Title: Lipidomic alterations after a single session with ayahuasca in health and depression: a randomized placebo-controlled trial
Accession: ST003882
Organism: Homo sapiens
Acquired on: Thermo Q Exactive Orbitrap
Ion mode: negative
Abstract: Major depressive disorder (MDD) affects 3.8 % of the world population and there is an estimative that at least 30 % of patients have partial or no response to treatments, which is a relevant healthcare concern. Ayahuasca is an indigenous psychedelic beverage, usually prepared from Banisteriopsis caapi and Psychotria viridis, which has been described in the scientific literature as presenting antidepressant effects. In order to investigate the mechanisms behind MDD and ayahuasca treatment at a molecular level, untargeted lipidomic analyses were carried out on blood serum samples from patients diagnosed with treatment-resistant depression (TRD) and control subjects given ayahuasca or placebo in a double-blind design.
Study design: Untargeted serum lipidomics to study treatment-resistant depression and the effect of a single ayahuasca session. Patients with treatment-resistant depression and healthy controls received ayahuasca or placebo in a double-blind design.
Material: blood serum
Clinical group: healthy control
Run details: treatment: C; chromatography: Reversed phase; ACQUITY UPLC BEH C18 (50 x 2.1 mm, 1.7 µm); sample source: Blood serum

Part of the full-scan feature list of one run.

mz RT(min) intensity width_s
126.9051 10.13 1.6e5 6
419.2289 10.13 1.4e5 6
681.3021 10.14 3.6e5 8
473.2814 10.14 2.7e5 13
287.0446 10.14 2.7e5 28
762.5997 10.14 2.6e5 15
690.5606 10.14 2.5e5 16
239.1289 10.14 2.3e5 35
642.2638 10.14 2.2e5 4
300.0809 10.14 2.2e5 23
441.0176 10.14 2.0e5 6
375.2026 10.14 1.9e5 11
537.3042 10.15 5.0e5 12
298.1565 10.15 2.6e5 16
327.2540 10.15 2.3e5 15
378.0588 10.15 2.3e5 26
879.2796 10.15 2.2e5 8
509.3162 10.15 2.1e5 15
713.3020 10.15 2.0e5 6
363.0427 10.15 2.0e5 14
453.3947 10.15 1.5e5 8
325.2386 10.15 1.3e5 4
561.3262 10.17 4.2e5 17
357.1920 10.17 3.1e5 13
361.1870 10.17 2.2e5 21
375.1664 10.17 1.7e5 31
457.2447 10.17 1.6e5 11
317.1970 10.17 1.5e5 9
227.1291 10.17 1.4e5 7
403.2337 10.18 1.9e5 17
677.2905 10.18 1.9e5 4
537.3130 10.19 3.5e5 7
745.2944 10.19 2.6e5 4
766.3425 10.19 2.2e5 13
283.1918 10.19 2.1e5 25
203.0298 10.19 2.0e5 4
459.2608 10.19 1.7e5 7
169.9288 10.20 3.8e5 14
229.1080 10.20 2.3e5 10
146.0248 10.20 1.9e5 4
354.9256 10.20 1.3e5 5
661.3473 10.22 2.3e5 14
711.3429 10.22 2.2e5 11
285.2073 10.22 2.0e5 11
501.4167 10.23 2.7e5 5
512.3301 10.23 2.4e5 14
259.1188 10.23 2.2e5 20
243.1238 10.24 2.5e5 16
387.2027 10.24 2.2e5 38
416.9757 10.24 1.7e5 3
346.8785 10.25 1.8e5 4
319.0338 10.26 3.2e5 26
449.0982 10.26 2.8e5 33
330.9472 10.26 2.7e5 8
371.1710 10.26 1.8e5 6
252.9786 10.26 1.7e5 8
183.0330 10.27 3.6e5 23
743.3351 10.27 2.3e5 4
301.0107 10.27 2.2e5 4
665.6096 10.27 2.0e5 8
209.9343 10.27 1.9e5 6
431.0302 10.28 2.6e5 24
490.2503 10.28 2.3e5 7
202.9970 10.28 2.1e5 50
141.0107 10.30 4.0e5 6
923.5829 10.30 3.1e5 21
199.0977 10.30 2.8e5 44
228.2050 10.30 2.5e5 62
391.3159 10.30 2.3e5 4
144.1110 10.30 2.1e5 31
327.2539 10.30 1.9e5 7
255.9489 10.31 4.5e5 38
393.2678 10.31 2.8e5 19
287.9116 10.31 2.4e5 10
353.3425 10.31 2.4e5 11
343.1763 10.31 2.2e5 25
389.2905 10.31 2.0e5 17
537.6824 10.31 1.7e5 7
661.5262 10.32 4.4e5 49
187.0976 10.32 2.9e5 26
316.9244 10.32 2.3e5 6
364.8890 10.32 2.2e5 13
490.8194 10.32 2.1e5 6
216.9944 10.33 3.6e5 5
216.9182 10.33 2.4e5 13
300.2628 10.33 2.1e5 7
141.0225 10.34 4.4e5 20
201.0768 10.34 2.9e5 10
200.9452 10.34 2.6e5 16
397.9311 10.34 2.3e5 3
141.0532 10.34 2.3e5 5
440.9497 10.34 2.2e5 6
461.2399 10.34 1.9e5 6
318.0367 10.36 4.7e5 21
294.8884 10.36 3.4e5 20
235.9537 10.36 3.0e5 27
224.0235 10.36 2.9e5 6
271.1189 10.36 2.7e5 21
217.1081 10.36 2.6e5 12
156.9984 10.36 2.3e5 11
431.2285 10.37 2.6e5 39
203.0295 10.37 2.4e5 7
383.9839 10.37 2.4e5 5
156.9441 10.38 3.5e5 42
300.0807 10.38 3.1e5 11
751.5691 10.38 2.4e5 5
331.1763 10.38 2.3e5 9
300.9120 10.38 2.2e5 17
465.0409 10.38 1.9e5 12
592.5753 10.39 4.8e5 11
973.7836 10.39 2.8e5 4
297.0081 10.39 2.3e5 5
269.0133 10.39 2.3e5 16
312.8991 10.40 3.9e5 30
365.0319 10.40 3.4e5 30
257.1397 10.40 2.7e5 6
744.2957 10.42 3.9e5 14
156.0013 10.42 3.3e5 37
396.9829 10.42 3.1e5 11
767.2864 10.42 3.0e5 9
512.8559 10.42 2.6e5 5
464.0160 10.42 2.5e5 6
765.3410 10.43 4.6e5 14
448.9970 10.43 4.5e5 47
293.8913 10.43 4.5e5 33
661.6138 10.43 3.9e5 5
437.2763 10.43 3.2e5 23
476.9084 10.43 2.5e5 6
661.3477 10.44 5.1e5 16
237.9928 10.44 4.8e5 16
819.3128 10.44 4.5e5 17
173.0455 10.44 3.1e5 3
717.3378 10.44 2.8e5 8
366.2705 10.44 2.8e5 5
671.2957 10.44 2.6e5 6
242.1762 10.44 2.6e5 8
377.0040 10.44 2.4e5 11
241.1446 10.44 2.3e5 10
593.3182 10.45 4.1e5 27
304.9641 10.45 4.0e5 13
676.2924 10.45 3.9e5 45
828.2822 10.45 3.5e5 29
345.1555 10.45 3.3e5 36
334.9929 10.45 2.6e5 9
327.2541 10.45 2.5e5 6
216.0044 10.45 2.4e5 24
140.9723 10.45 2.2e5 25
769.3162 10.46 4.7e5 13
603.2514 10.46 4.6e5 32
256.9460 10.46 4.5e5 41
141.0111 10.46 4.1e5 6
412.9505 10.46 4.0e5 55
556.8569 10.46 3.6e5 21
314.8735 10.46 3.3e5 18
401.2181 10.46 2.9e5 18
825.3081 10.46 2.6e5 12
726.2851 10.46 2.6e5 6
537.0146 10.46 2.2e5 4
155.9469 10.47 4.9e5 47
116.9286 10.47 3.4e5 5
805.2617 10.47 2.5e5 9
301.0108 10.49 3.0e5 30
268.9016 10.49 2.8e5 24
572.8233 10.49 2.6e5 12
719.6556 10.49 2.6e5 3
663.6293 10.50 5.0e5 15
141.0226 10.50 5.0e5 36
408.8701 10.50 4.4e5 35
693.3391 10.50 4.4e5 19
209.0043 10.50 4.0e5 39
196.9943 10.50 3.7e5 32
472.9168 10.50 3.6e5 16
759.5662 10.50 3.1e5 11
331.1400 10.50 3.0e5 20
334.9385 10.50 2.6e5 14
490.8192 10.50 2.5e5 13
644.3570 10.50 2.2e5 4
733.5663 10.51 4.5e5 20
459.3276 10.51 4.0e5 39
396.8766 10.51 4.0e5 26
925.6301 10.51 3.9e5 10
336.9520 10.51 3.6e5 37
445.2573 10.51 3.5e5 18
328.8847 10.51 3.4e5 13
416.9756 10.51 3.3e5 8
657.3167 10.51 3.3e5 8
378.9848 10.51 2.7e5 25
465.3519 10.51 2.5e5 15
174.9924 10.51 2.3e5 11
662.3458 10.51 2.2e5 10
480.3253 10.52 4.5e5 29
526.3313 10.52 4.0e5 21
428.9153 10.52 4.0e5 44
497.3152 10.52 3.5e5 13
369.3011 10.52 3.1e5 19
283.1916 10.52 3.1e5 15
537.6795 10.52 2.5e5 4
275.9713 10.52 2.3e5 10
500.9169 10.52 2.1e5 6
494.8991 10.53 5.1e5 21
572.8766 10.53 4.0e5 29
597.2177 10.53 3.8e5 12
418.9547 10.53 2.9e5 20
257.1032 10.53 2.4e5 42
311.9017 10.54 5.2e5 23
407.2823 10.54 3.6e5 25
203.9826 10.54 3.5e5 95
290.8834 10.54 3.2e5 43
510.9186 10.54 2.7e5 14
319.0339 10.54 2.6e5 6
301.1295 10.54 2.2e5 3
315.9273 10.55 5.0e5 32
621.2077 10.55 3.7e5 27
734.5683 10.55 3.5e5 12
447.3331 10.55 3.3e5 25
547.2613 10.55 3.1e5 34
242.1761 10.55 3.1e5 11
276.9589 10.55 3.0e5 3
442.9799 10.55 3.0e5 29
637.3065 10.55 2.9e5 10
449.0981 10.55 2.8e5 16
753.3417 10.55 2.4e5 8
465.5752 10.55 2.4e5 10
473.2819 10.55 2.3e5 5
199.0977 10.55 2.2e5 8
124.8492 10.55 2.2e5 31
535.3858 10.57 5.1e5 11
550.8398 10.57 3.4e5 40
285.2073 10.57 2.4e5 13
469.0293 10.57 2.3e5 9
291.0078 10.58 4.9e5 32
445.2578 10.58 4.6e5 11
490.8733 10.58 4.5e5 38
507.4783 10.58 4.1e5 47
801.3020 10.58 3.2e5 10
690.5603 10.58 2.8e5 8
727.2823 10.58 2.5e5 9
330.9473 10.58 2.4e5 5
707.6564 10.59 5.0e5 6
621.4738 10.59 4.4e5 12
314.9806 10.59 3.7e5 23
561.4523 10.59 3.5e5 12
373.0105 10.59 3.3e5 20
561.3261 10.59 3.2e5 13
496.8905 10.59 3.0e5 14
229.1080 10.59 2.7e5 8
287.9116 10.59 2.5e5 15
491.2454 10.60 4.3e5 16
350.8502 10.60 3.9e5 39
545.4576 10.60 3.8e5 5
353.9296 10.60 3.5e5 25
224.0234 10.60 2.9e5 7
900.5935 10.60 2.2e5 6
595.2764 10.61 2.5e5 6
807.3340 10.61 2.3e5 6
869.6105 10.62 3.9e5 36
372.8863 10.62 3.3e5 36
667.3165 10.64 4.9e5 16
392.9054 10.64 4.7e5 33
314.9157 10.64 3.8e5 32
557.3004 10.64 3.1e5 15
334.9385 10.64 2.7e5 7
301.1659 10.64 2.7e5 8
217.0885 10.64 2.6e5 50
345.2283 10.64 2.4e5 6
674.3496 10.65 4.9e5 10
688.3109 10.65 4.7e5 36
355.0106 10.65 4.5e5 115
275.0264 10.65 3.4e5 9
375.2936 10.65 3.3e5 35
397.9308 10.65 3.1e5 13
437.2766 10.65 2.5e5 9
141.0226 10.66 4.9e5 5
608.4542 10.66 4.9e5 5
567.3780 10.66 3.9e5 25
612.3673 10.66 2.9e5 15
770.3679 10.66 2.3e5 7
347.1712 10.66 1.8e5 6
551.3627 10.67 5.2e5 32
389.0766 10.68 3.5e5 63
294.8885 10.68 2.7e5 9
328.8848 10.69 4.3e5 16
418.9675 10.69 4.2e5 18
484.3127 10.69 3.9e5 15
224.0233 10.69 3.1e5 12
361.1869 10.69 3.0e5 9
203.9907 10.69 3.0e5 8
350.9478 10.69 2.9e5 25
241.1446 10.69 2.6e5 7
172.1424 10.69 2.5e5 12
376.8915 10.69 2.4e5 6
750.3047 10.71 4.4e5 20
703.6605 10.71 4.2e5 5
819.5953 10.71 4.1e5 44
839.3264 10.71 3.9e5 20
769.3666 10.71 3.8e5 21
689.3092 10.71 3.4e5 39
440.9495 10.71 3.0e5 25
644.5577 10.71 2.9e5 7
389.2904 10.71 2.1e5 4
762.5083 10.72 4.8e5 6
478.9339 10.72 4.2e5 37
285.0263 10.72 3.2e5 44
306.0266 10.72 3.0e5 19
437.0258 10.72 2.5e5 5
285.2712 10.73 2.8e5 15
299.1865 10.73 2.3e5 8
371.2078 10.74 3.2e5 4
318.0367 10.74 3.0e5 10
314.9804 10.75 2.6e5 12
141.0533 10.75 1.9e5 8
478.9858 10.77 2.8e5 9
875.3023 10.78 4.7e5 13
813.3361 10.78 3.4e5 13
283.1918 10.78 2.9e5 8
497.3148 10.78 2.1e5 7
701.3793 10.78 2.1e5 5
790.5614 10.78 1.9e5 6
715.3951 10.79 3.1e5 6
535.3861 10.79 3.0e5 6
334.9386 10.79 2.9e5 13
621.0016 10.79 2.9e5 27
416.9760 10.80 4.6e5 34
549.5253 10.80 3.9e5 49
459.2605 10.80 3.3e5 13
651.2468 10.80 3.0e5 5
159.9756 10.80 3.0e5 22
438.9667 10.80 2.8e5 13
113.0608 10.80 2.7e5 11
475.2545 10.80 2.6e5 5
749.7028 10.81 3.8e5 13
469.3117 10.81 2.5e5 12
492.9621 10.82 4.8e5 41
252.9788 10.82 2.7e5 38
156.0013 10.82 2.6e5 11
516.9352 10.84 5.2e5 36
472.9170 10.84 2.9e5 7
125.0432 10.84 2.3e5 9
312.9734 10.84 1.9e5 8
284.0305 10.85 3.7e5 39
302.9991 10.85 3.7e5 53
803.7491 10.85 2.9e5 9
361.1871 10.85 2.8e5 5
410.4086 10.85 2.7e5 6
738.5090 10.86 4.7e5 6
183.0330 10.86 3.2e5 32
198.9756 10.86 2.7e5 6
186.1135 10.86 2.5e5 11
150.0018 10.86 2.5e5 11
897.3476 10.86 2.4e5 10
531.2843 10.87 4.3e5 53
257.0521 10.87 2.9e5 7
500.9160 10.87 2.6e5 4
168.9141 10.87 2.6e5 13
605.4627 10.88 3.7e5 10
655.5074 10.88 3.6e5 3
510.9183 10.88 3.5e5 19
381.2626 10.88 3.5e5 18
745.7080 10.88 3.2e5 12
478.9855 10.88 2.8e5 4
411.3482 10.88 2.7e5 8
647.6342 10.88 2.5e5 6
327.1448 10.88 2.5e5 6
747.7232 10.90 4.2e5 13
791.7498 10.90 3.8e5 8
494.5026 10.90 3.8e5 10
334.9929 10.90 3.2e5 28
437.0260 10.90 2.7e5 8
347.1711 10.90 2.7e5 8
405.2132 10.90 2.5e5 7
140.9721 10.90 2.3e5 23
299.1865 10.91 2.8e5 11
621.0015 10.91 2.8e5 8
216.0043 10.91 2.5e5 19
399.2391 10.91 2.2e5 6
276.9588 10.92 3.1e5 28
387.1660 10.92 2.9e5 11
196.9944 10.92 2.7e5 8
202.9970 10.92 2.6e5 15
419.2284 10.92 2.6e5 4
508.5182 10.93 4.5e5 13
445.2579 10.93 2.6e5 9
565.5209 10.93 2.6e5 4
199.0530 10.93 2.3e5 3
759.4035 10.94 4.1e5 22
338.2397 10.94 2.9e5 16
763.5998 10.94 2.7e5 4
317.0186 10.94 2.7e5 6
403.2702 10.94 1.9e5 6
301.0107 10.95 2.9e5 6
287.1140 10.95 2.9e5 16
203.0297 10.95 2.1e5 6
301.0778 10.95 1.8e5 7
104.3034 10.95 1.7e5 4
417.2497 10.97 3.4e5 19
447.2714 10.97 2.9e5 8
456.9346 10.97 2.7e5 6
309.1737 10.97 2.6e5 7
429.2131 10.97 2.5e5 9
300.0809 10.98 3.8e5 39
